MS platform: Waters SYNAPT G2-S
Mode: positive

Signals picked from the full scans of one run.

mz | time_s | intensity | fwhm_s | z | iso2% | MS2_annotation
490.162 | 615 | 9.2e2 | 5 | - | - |
1029.340 | 616 | 8.9e2 | 6 | - | - |
515.171 | 616 | 9.6e2 | 3 | - | - |
630.553 | 616 | 6.8e2 | 5 | - | - |
651.313 | 616 | 6.4e2 | 2 | - | - |
1034.381 | 617 | 7.9e2 | 2 | - | - |
1029.329 | 617 | 9.9e2 | 2 | 1 | - |
383.251 | 617 | 8.4e2 | 4 | - | - |
514.670 | 618 | 1.6e3 | 5 | 1 | - |
1028.336 | 618 | 1.7e3 | 7 | - | - |
515.174 | 620 | 7.4e2 | 4 | - | - |
619.316 | 622 | 8.2e2 | 15 | 1 | - |
285.293 | 622 | 6.8e2 | 3 | - | - |
635.312 | 623 | 1.4e3 | 4 | - | - |
302.288 | 624 | 7.3e2 | 5 | - | - |
1004.331 | 624 | 2.0e3 | 8 | - | - |
577.519 | 624 | 6.5e2 | 4 | - | - |
230.248 | 624 | 9.5e2 | 5 | - | - |
285.289 | 624 | 6.7e2 | 6 | - | - |
603.544 | 625 | 6.7e2 | 3 | - | - |
978.327 | 625 | 6.3e2 | 8 | - | - |
502.671 | 626 | 2.6e3 | 6 | - | - |
1004.338 | 626 | 2.5e3 | 7 | 1 | - |
651.304 | 626 | 7.4e2 | 4 | - | - |
629.548 | 626 | 1.7e3 | 9 | 1 | 14 |
503.173 | 627 | 1.3e3 | 4 | - | - |
950.287 | 627 | 7.6e2 | 3 | - | - |
182.191 | 627 | 1.4e3 | 37 | - | - |
475.649 | 627 | 8.4e2 | 4 | - | - |
768.129 | 627 | 7.2e2 | 4 | - | - |
633.298 | 627 | 6.9e2 | 9 | 1 | - |
635.314 | 631 | 7.6e2 | 2 | - | - |
1005.331 | 632 | 6.6e2 | 2 | - | - |
978.330 | 633 | 6.3e2 | 9 | 1 | - |
577.518 | 633 | 1.1e3 | 23 | - | - |
601.307 | 634 | 6.4e2 | 31 | - | - |
657.290 | 635 | 1.9e3 | 5 | 1 | - |
373.306 | 635 | 9.3e2 | 39 | - | - |
655.279 | 635 | 6.4e2 | 17 | - | - |
599.328 | 637 | 1.3e3 | 6 | - | - |
1030.352 | 639 | 8.5e5 | 10 | 1 | 16 |
523.357 | 639 | 2.7e5 | 9 | 1 | 8 |
515.680 | 639 | 2.5e5 | 16 | 2 | - |
384.565 | 639 | 6.1e4 | 12 | 2 | - |
768.122 | 639 | 5.9e4 | 12 | 1 | 8 |
428.037 | 639 | 5.1e4 | 14 | 1 | 2 |
421.288 | 639 | 2.3e4 | 14 | 1 | 7 |
508.003 | 639 | 1.4e4 | 14 | 1 | 4 |
263.237 | 639 | 1.3e4 | 12 | 1 | - |
261.127 | 639 | 6.9e3 | 12 | 1 | - |
621.333 | 639 | 5.7e3 | 10 | 1 | - |
534.653 | 639 | 5.6e3 | 26 | 2 | - |
136.062 | 639 | 5.6e3 | 16 | - | - | C5H6N5+
603.323 | 639 | 4.6e3 | 12 | 1 | 6 |
410.026 | 639 | 4.4e3 | 12 | 1 | - |
159.059 | 639 | 3.7e3 | 14 | - | - |
341.093 | 639 | 3.6e3 | 12 | 1 | - |
526.669 | 639 | 3.5e3 | 26 | 2 | - |
541.270 | 639 | 3.1e3 | 9 | - | - |
592.061 | 639 | 2.3e3 | 12 | 1 | - |
245.227 | 639 | 2.1e3 | 22 | 1 | - |
506.674 | 639 | 1.5e3 | 12 | 2 | - |
661.375 | 639 | 1.3e3 | 8 | - | - |
693.367 | 639 | 1.2e3 | 16 | - | - |
895.299 | 639 | 1.2e3 | 12 | - | - |
375.561 | 639 | 1.1e3 | 10 | 2 | - |
691.091 | 639 | 9.8e2 | 10 | - | - |
123.117 | 639 | 9.4e2 | 12 | - | - |
1055.337 | 639 | 9.3e2 | 19 | - | - |
424.665 | 639 | 9.1e2 | 12 | - | - |
137.133 | 639 | 8.9e2 | 7 | - | - |
1072.361 | 639 | 8.3e2 | 8 | 1 | - |
95.086 | 639 | 8.1e2 | 14 | - | - |
340.267 | 639 | 7.7e2 | 15 | - | - |
1032.519 | 639 | 7.4e2 | 7 | 1 | - |
443.296 | 639 | 7.2e2 | 9 | - | - |
1032.283 | 639 | 6.9e2 | 17 | - | - |
521.339 | 639 | 6.3e2 | 17 | - | - |
643.315 | 641 | 3.5e3 | 24 | 1 | 10 |
625.304 | 641 | 3.2e3 | 22 | 1 | - |
1049.322 | 641 | 1.5e3 | 10 | 2 | - |
1049.822 | 641 | 1.4e3 | 16 | 2 | - |
1028.335 | 641 | 1.3e3 | 30 | 1 | - |
1069.309 | 641 | 1.0e3 | 27 | - | - |
639.280 | 641 | 8.9e2 | 16 | 1 | 55 |
424.660 | 641 | 8.4e2 | 17 | - | - |
1012.347 | 641 | 7.4e2 | 12 | - | - |
1060.314 | 641 | 7.0e2 | 22 | - | - |
161.134 | 641 | 6.7e2 | 12 | - | - |
443.272 | 641 | 6.6e2 | 12 | - | - |
268.264 | 645 | 2.7e4 | 13 | - | - |
371.327 | 645 | 1.3e4 | 10 | - | - |
659.289 | 645 | 1.1e3 | 27 | - | - |
617.303 | 645 | 8.6e2 | 18 | - | - |
570.321 | 647 | 1.1e4 | 9 | 1 | - |
1074.310 | 649 | 1.3e3 | 13 | - | - |
1031.309 | 649 | 7.7e2 | 14 | - | - |
527.673 | 649 | 6.5e2 | 33 | - | - |
657.295 | 651 | 1.1e3 | 24 | - | - |
1004.343 | 651 | 6.6e2 | 22 | - | - |
523.261 | 652 | 1.3e3 | 8 | 1 | - |
1060.817 | 652 | 6.5e2 | 15 | - | - |
581.313 | 652 | 2.3e3 | 5 | - | - |
423.292 | 652 | 1.1e3 | 6 | - | - |
375.558 | 652 | 9.8e2 | 14 | - | - |
1052.334 | 653 | 1.8e4 | 29 | 1 | 18 |
329.316 | 653 | 2.9e3 | 12 | 1 | - |
1068.304 | 653 | 1.8e3 | 26 | - | - |
545.242 | 653 | 1.8e3 | 8 | 1 | - |
675.354 | 653 | 1.4e3 | 24 | 1 | - |
1030.299 | 653 | 9.0e2 | 5 | - | - |
1049.326 | 653 | 1.3e3 | 11 | 1 | - |
288.254 | 653 | 8.0e2 | 8 | - | - |
639.285 | 657 | 8.7e2 | 15 | - | - |
675.359 | 657 | 7.8e2 | 10 | - | - |
1006.359 | 662 | 2.8e3 | 5 | - | - | C37H67N7O17P3S+
630.557 | 662 | 1.1e3 | 12 | - | - |
503.680 | 663 | 2.7e3 | 10 | 2 | - |
506.677 | 663 | 7.2e2 | 4 | - | - |
563.252 | 666 | 1.1e3 | 12 | 1 | - |
1132.456 | 666 | 7.1e2 | 8 | - | - |
1006.350 | 666 | 2.5e3 | 10 | - | - | C37H67N7O17P3S+
526.664 | 666 | 1.5e3 | 5 | - | - |
770.115 | 666 | 8.3e2 | 8 | - | - |
151.039 | 666 | 6.7e2 | 4 | - | - |
229.086 | 666 | 4.8e3 | 7 | 1 | - |
566.732 | 666 | 1.7e3 | 18 | 2 | - |
1004.334 | 666 | 6.4e2 | 9 | - | - |
443.293 | 666 | 6.3e2 | 7 | - | - |
1074.316 | 666 | 2.2e3 | 45 | 1 | - |
972.375 | 666 | 6.6e2 | 8 | - | - |
1028.346 | 666 | 6.5e2 | 13 | - | - |
950.386 | 668 | 4.0e3 | 10 | 1 | 24 |
1007.353 | 668 | 1.5e3 | 14 | - | - |
354.284 | 668 | 8.5e2 | 6 | - | - |
475.696 | 674 | 9.9e2 | 11 | - | - |
927.536 | 676 | 7.3e2 | 14 | - | - |
1034.380 | 677 | 7.3e2 | 12 | - | - |
926.523 | 677 | 7.6e2 | 15 | - | - |
910.547 | 677 | 1.2e3 | 10 | - | - |
1075.318 | 677 | 9.1e2 | 9 | 1 | - |
423.284 | 677 | 6.8e2 | 1 | - | - |
1068.310 | 678 | 9.2e2 | 14 | 1 | - |
517.692 | 678 | 7.1e2 | 13 | - | - |
182.191 | 681 | 1.4e3 | 21 | - | - |
887.559 | 681 | 8.0e2 | 12 | - | - |
631.553 | 681 | 6.4e2 | 6 | - | - |
566.731 | 684 | 8.4e2 | 26 | - | - |
631.557 | 686 | 8.4e2 | 13 | - | - |
1006.360 | 687 | 7.5e2 | 2 | - | - |
471.321 | 687 | 1.1e3 | 7 | 1 | - |
1034.356 | 688 | 1.0e3 | 4 | - | - |
524.363 | 688 | 9.9e2 | 10 | 1 | - |
517.692 | 690 | 6.8e2 | 8 | - | - |
1054.345 | 692 | 1.2e3 | 9 | - | - |
539.347 | 692 | 1.0e3 | 6 | - | - |
912.562 | 692 | 8.3e2 | 21 | - | - |
1042.349 | 692 | 6.7e2 | 14 | - | - |
591.283 | 692 | 6.6e2 | 5 | - | - |
1020.367 | 695 | 4.9e3 | 16 | 1 | - |
511.189 | 695 | 2.3e3 | 18 | - | - |
411.305 | 695 | 7.2e2 | 10 | - | - |
515.348 | 696 | 1.3e3 | 6 | 1 | - |
421.223 | 696 | 7.0e2 | 10 | - | - |
479.276 | 696 | 2.7e3 | 14 | 1 | 10 |
443.204 | 696 | 7.7e2 | 16 | - | - |
301.287 | 696 | 6.5e2 | 7 | - | - |
443.208 | 697 | 6.7e2 | 5 | - | - |
459.179 | 697 | 1.4e3 | 11 | - | - |
511.688 | 697 | 9.6e2 | 21 | 2 | - |
304.301 | 697 | 6.5e2 | 7 | - | - |
341.267 | 698 | 1.4e3 | 7 | 1 | - |
503.675 | 698 | 6.8e2 | 5 | - | - |
230.090 | 698 | 6.3e2 | 8 | - | - |
319.284 | 698 | 9.4e2 | 7 | 1 | - |
927.533 | 698 | 8.7e2 | 10 | 1 | - |
1022.361 | 698 | 7.6e2 | 2 | - | - |
925.518 | 700 | 1.2e3 | 41 | - | - |
510.687 | 702 | 4.4e3 | 18 | - | - |
517.685 | 702 | 8.7e2 | 6 | - | - |
385.292 | 704 | 3.4e3 | 7 | 1 | - |
363.310 | 704 | 3.2e3 | 7 | 1 | - |
812.547 | 704 | 1.1e3 | 5 | - | - |
503.206 | 704 | 1.1e3 | 8 | 1 | - |
1022.373 | 704 | 9.9e2 | 13 | - | - |
539.277 | 704 | 9.0e2 | 5 | - | - |
401.268 | 704 | 6.8e2 | 7 | - | - |
595.314 | 704 | 6.6e2 | 4 | - | - |
487.230 | 704 | 6.4e2 | 8 | 1 | - |
523.303 | 704 | 3.8e3 | 8 | 1 | - |
296.295 | 704 | 1.6e3 | 9 | 1 | - |
399.358 | 705 | 1.2e3 | 16 | - | - |
503.680 | 705 | 6.4e2 | 7 | 2 | - |
595.319 | 706 | 6.3e2 | 12 | 1 | - |
424.363 | 708 | 1.2e3 | 10 | - | - |
567.328 | 709 | 2.8e3 | 11 | - | - |
268.264 | 711 | 1.2e3 | 23 | - | - |
429.318 | 712 | 2.6e3 | 12 | 1 | - |
407.337 | 712 | 1.8e3 | 13 | - | - |
1021.363 | 712 | 1.2e3 | 9 | - | - |
611.355 | 712 | 1.1e3 | 6 | - | - |
263.236 | 712 | 8.8e2 | 6 | - | - |
980.598 | 712 | 7.5e2 | 8 | 1 | - |
927.538 | 712 | 6.5e2 | 3 | - | - |
468.389 | 712 | 1.7e3 | 13 | 1 | - |
445.290 | 712 | 7.6e2 | 7 | - | - |
568.330 | 712 | 7.5e2 | 8 | 1 | - |
385.562 | 713 | 6.6e2 | 7 | - | - |
473.345 | 714 | 1.5e3 | 11 | - | - |
451.362 | 714 | 1.1e3 | 5 | 1 | - |
814.558 | 714 | 7.0e2 | 5 | - | - |
136.064 | 714 | 6.9e2 | 1 | - | - |
885.545 | 714 | 1.5e3 | 21 | - | - |
893.543 | 714 | 1.1e3 | 5 | 1 | - |
901.515 | 714 | 6.9e2 | 2 | 1 | - |
517.688 | 714 | 6.7e2 | 3 | - | - |
575.282 | 714 | 6.3e2 | 5 | - | - |
512.416 | 714 | 1.7e3 | 12 | 1 | - |
631.560 | 714 | 1.7e3 | 12 | - | - |
568.336 | 714 | 6.5e2 | 1 | - | - |
641.548 | 715 | 1.0e3 | 10 | - | - |
892.541 | 715 | 1.6e3 | 7 | - | - |
936.578 | 715 | 7.8e2 | 3 | - | - |
517.370 | 716 | 1.0e3 | 10 | - | - |
459.178 | 716 | 6.7e2 | 8 | - | - |
365.136 | 716 | 8.0e2 | 5 | - | - |
848.515 | 717 | 2.0e3 | 9 | 1 | - |
279.232 | 717 | 6.7e2 | 16 | - | - |
343.299 | 717 | 6.3e2 | 3 | - | - |
886.554 | 717 | 8.6e2 | 2 | - | - |
1074.327 | 717 | 6.8e2 | 5 | - | - |
487.229 | 717 | 6.6e2 | 7 | - | - |
556.442 | 717 | 1.5e3 | 8 | 1 | - |
804.490 | 717 | 1.4e3 | 7 | - | - |
980.589 | 717 | 6.5e2 | 2 | - | - |
1032.356 | 717 | 3.8e3 | 10 | - | - |
936.566 | 717 | 1.1e3 | 13 | 1 | - |
892.542 | 718 | 1.3e3 | 15 | - | - |
887.554 | 718 | 1.0e3 | 5 | - | - |
805.490 | 718 | 7.7e2 | 7 | 1 | - |
600.468 | 718 | 7.0e2 | 12 | - | - |
925.522 | 718 | 1.1e3 | 13 | - | - |
508.007 | 722 | 7.6e2 | 7 | - | - |
525.360 | 722 | 6.4e2 | 19 | - | - |
621.333 | 723 | 4.3e4 | 17 | 1 | 9 |
643.315 | 723 | 1.7e4 | 15 | 1 | 12 |
659.289 | 723 | 2.7e3 | 15 | 1 | - |
813.552 | 724 | 7.2e2 | 10 | - | - |
421.230 | 724 | 7.6e2 | 14 | - | - |
679.389 | 724 | 6.7e2 | 10 | - | - |
523.356 | 725 | 8.1e3 | 17 | 1 | - |
624.335 | 725 | 8.9e2 | 10 | - | - |
769.127 | 726 | 7.6e2 | 15 | - | - |
517.186 | 726 | 8.7e2 | 8 | - | - |
660.295 | 727 | 8.5e2 | 13 | - | - |
1020.369 | 727 | 1.4e3 | 18 | - | - |
261.127 | 727 | 1.3e3 | 15 | - | - |
551.502 | 728 | 8.5e2 | 5 | - | - |
400.253 | 728 | 7.0e2 | 12 | 1 | - |
1034.383 | 728 | 4.9e3 | 14 | - | - |
517.695 | 728 | 4.9e3 | 13 | 2 | - |
524.305 | 728 | 6.7e2 | 6 | - | - |
299.162 | 728 | 8.8e2 | 4 | - | - |
329.251 | 728 | 6.8e2 | 10 | - | - |
1036.383 | 729 | 7.4e2 | 9 | - | - |
425.371 | 731 | 7.6e2 | 8 | - | - |
595.318 | 731 | 6.7e2 | 7 | - | - |
931.526 | 731 | 6.5e2 | 5 | - | - |
136.062 | 732 | 7.1e2 | 8 | - | - |
1035.386 | 732 | 2.2e3 | 14 | - | - |
910.559 | 732 | 1.2e3 | 8 | - | - |
624.339 | 732 | 7.0e2 | 4 | - | - |
892.547 | 732 | 6.7e2 | 6 | 1 | - |
341.093 | 736 | 4.3e3 | 17 | - | - |
661.375 | 736 | 3.8e3 | 10 | 1 | - |
641.278 | 736 | 3.7e3 | 15 | 1 | 19 |
182.192 | 736 | 7.4e2 | 8 | - | - |
603.323 | 737 | 4.3e4 | 17 | 1 | 9 | C29H52N2O7PS+
625.305 | 737 | 1.6e4 | 15 | 1 | 9 |
671.346 | 741 | 1.2e3 | 8 | - | - |
925.511 | 741 | 9.0e2 | 4 | 1 | - |
838.554 | 741 | 8.0e2 | 6 | - | - |
468.387 | 741 | 7.7e2 | 13 | - | - |
623.342 | 742 | 1.1e3 | 3 | - | - |
606.326 | 742 | 7.6e2 | 7 | - | - |
342.095 | 742 | 6.6e2 | 11 | - | - |
815.559 | 742 | 6.4e2 | 4 | - | - |
649.363 | 743 | 1.5e3 | 5 | - | - |
655.563 | 744 | 1.1e3 | 4 | - | - |
399.251 | 745 | 2.5e3 | 13 | 1 | - |
335.125 | 745 | 1.9e3 | 8 | - | - |
261.127 | 745 | 7.7e2 | 11 | - | - |
323.083 | 745 | 7.3e2 | 15 | - | - |
650.368 | 745 | 6.5e2 | 6 | - | - |
623.335 | 745 | 3.0e3 | 8 | 1 | - |
149.024 | 745 | 1.6e3 | 22 | - | - |
912.564 | 745 | 1.2e3 | 18 | - | - |
927.536 | 745 | 6.4e2 | 3 | - | - |
766.658 | 746 | 8.2e2 | 5 | - | - |
645.323 | 746 | 7.6e2 | 11 | - | - |
642.280 | 746 | 6.8e2 | 3 | - | - |
766.654 | 747 | 1.0e3 | 11 | - | - |
814.557 | 749 | 1.4e3 | 23 | 1 | - |
910.538 | 749 | 1.1e3 | 7 | - | - |
332.331 | 751 | 4.6e3 | 33 | - | - | C23H42N+
1032.342 | 753 | 7.1e2 | 8 | - | - |
814.566 | 754 | 7.5e2 | 3 | - | - |
788.553 | 754 | 6.7e2 | 8 | - | - |
551.503 | 755 | 1.2e3 | 10 | 1 | - |
597.333 | 755 | 1.8e3 | 11 | - | - |
912.556 | 755 | 1.1e3 | 2 | - | - |
280.097 | 755 | 9.3e2 | 28 | - | - |
623.343 | 755 | 8.8e2 | 9 | - | - |
814.547 | 755 | 8.3e2 | 4 | - | - |
619.315 | 755 | 7.0e2 | 3 | - | - |
634.451 | 755 | 6.7e2 | 14 | 1 | - |
642.283 | 756 | 7.0e2 | 8 | - | - |
590.425 | 756 | 6.5e2 | 4 | - | - |
402.358 | 757 | 7.7e2 | 8 | 1 | - |
590.430 | 757 | 8.0e2 | 2 | - | - |
583.324 | 757 | 7.7e2 | 4 | - | - |
551.512 | 758 | 7.5e2 | 3 | - | - |
767.657 | 758 | 9.5e2 | 9 | - | - |
487.210 | 758 | 6.5e2 | 10 | - | - |
427.305 | 758 | 6.4e2 | 12 | - | - |
814.554 | 759 | 2.0e3 | 12 | 1 | 17 |
888.566 | 759 | 9.0e2 | 24 | - | - |
507.307 | 759 | 8.3e2 | 8 | - | - |
606.330 | 759 | 6.5e2 | 9 | - | - |
546.400 | 761 | 7.0e2 | 14 | - | - |
329.251 | 761 | 8.1e2 | 30 | - | - |
771.516 | 762 | 1.2e3 | 11 | - | - |
912.577 | 766 | 7.5e2 | 3 | - | - |
836.547 | 766 | 6.7e2 | 13 | - | - |
551.334 | 766 | 9.7e2 | 9 | 1 | - |
789.546 | 766 | 9.3e2 | 5 | - | - |
391.342 | 767 | 1.4e3 | 6 | - | - |
531.238 | 767 | 6.8e2 | 4 | - | - |
284.331 | 767 | 1.6e4 | 14 | 1 | 3 |
651.534 | 767 | 9.5e2 | 41 | 1 | - |
1034.376 | 767 | 6.8e2 | 11 | - | - |
927.529 | 767 | 9.8e2 | 12 | - | - |
413.324 | 767 | 9.8e2 | 9 | - | - |
771.506 | 768 | 6.9e2 | 2 | - | - |
815.555 | 769 | 7.4e2 | 10 | - | - |
925.505 | 769 | 6.6e2 | 4 | - | - |
579.323 | 769 | 1.0e3 | 7 | 1 | - |
627.495 | 769 | 6.3e2 | 7 | - | - |
372.347 | 770 | 6.3e2 | 6 | - | - |
457.350 | 772 | 1.2e3 | 7 | - | - |
628.506 | 772 | 6.7e2 | 3 | - | - |
578.522 | 772 | 5.3e3 | 127 | - | - |
595.359 | 773 | 9.8e2 | 7 | - | - |
435.368 | 773 | 9.6e2 | 9 | - | - |
575.503 | 773 | 1.4e3 | 6 | - | - |
333.335 | 773 | 1.3e3 | 8 | - | - |
815.568 | 773 | 1.2e3 | 5 | - | - |
901.519 | 773 | 9.9e2 | 2 | 1 | - |
342.309 | 773 | 9.4e2 | 8 | - | - |
324.327 | 773 | 9.0e2 | 10 | - | - |
927.716 | 773 | 8.4e2 | 3 | - | - |
838.557 | 773 | 7.8e2 | 4 | - | - |
932.532 | 773 | 7.4e2 | 14 | - | - |
835.524 | 773 | 7.3e2 | 1 | - | - |
926.528 | 773 | 9.1e2 | 4 | - | - |
579.527 | 774 | 1.5e3 | 36 | - | - |
834.530 | 774 | 8.2e2 | 9 | - | - |
551.503 | 774 | 1.5e3 | 44 | 1 | - |
656.568 | 774 | 8.4e2 | 11 | - | - |
496.419 | 774 | 8.1e2 | 7 | 1 | - |
400.376 | 774 | 6.4e2 | 8 | - | - |
229.086 | 775 | 8.4e2 | 57 | - | - |
606.549 | 775 | 7.8e2 | 7 | - | - |
652.539 | 775 | 6.3e2 | 31 | - | - |
812.543 | 778 | 5.9e3 | 68 | - | - |
888.564 | 778 | 1.3e3 | 32 | - | - |
889.579 | 778 | 9.2e2 | 5 | - | - |
540.445 | 779 | 6.6e2 | 4 | - | - |
599.503 | 780 | 7.0e2 | 3 | - | - |
591.497 | 780 | 6.4e2 | 3 | - | - |
797.530 | 781 | 1.1e3 | 8 | - | - |
597.329 | 781 | 7.7e2 | 7 | - | - |
836.542 | 781 | 6.7e2 | 5 | - | - |
628.501 | 781 | 6.6e2 | 11 | - | - |
815.561 | 782 | 1.1e3 | 5 | - | - |
606.542 | 782 | 1.0e3 | 6 | - | - |
584.473 | 782 | 6.8e2 | 12 | - | - |
788.543 | 783 | 1.9e3 | 46 | 1 | - |
838.559 | 783 | 9.9e2 | 15 | 1 | - |
600.468 | 783 | 8.1e2 | 7 | - | - |
628.492 | 783 | 7.1e2 | 4 | - | - |
341.305 | 783 | 3.1e3 | 124 | - | - |
622.340 | 783 | 6.9e2 | 3 | - | - |
627.535 | 783 | 8.4e4 | 126 | 1 | - |
577.519 | 783 | 1.4e4 | 127 | - | - |
771.513 | 783 | 1.1e3 | 21 | - | - |
644.490 | 783 | 8.0e2 | 5 | - | - |
826.559 | 783 | 7.8e2 | 2 | - | - |
813.546 | 784 | 2.6e3 | 42 | - | - |
603.322 | 784 | 7.3e2 | 12 | - | - |
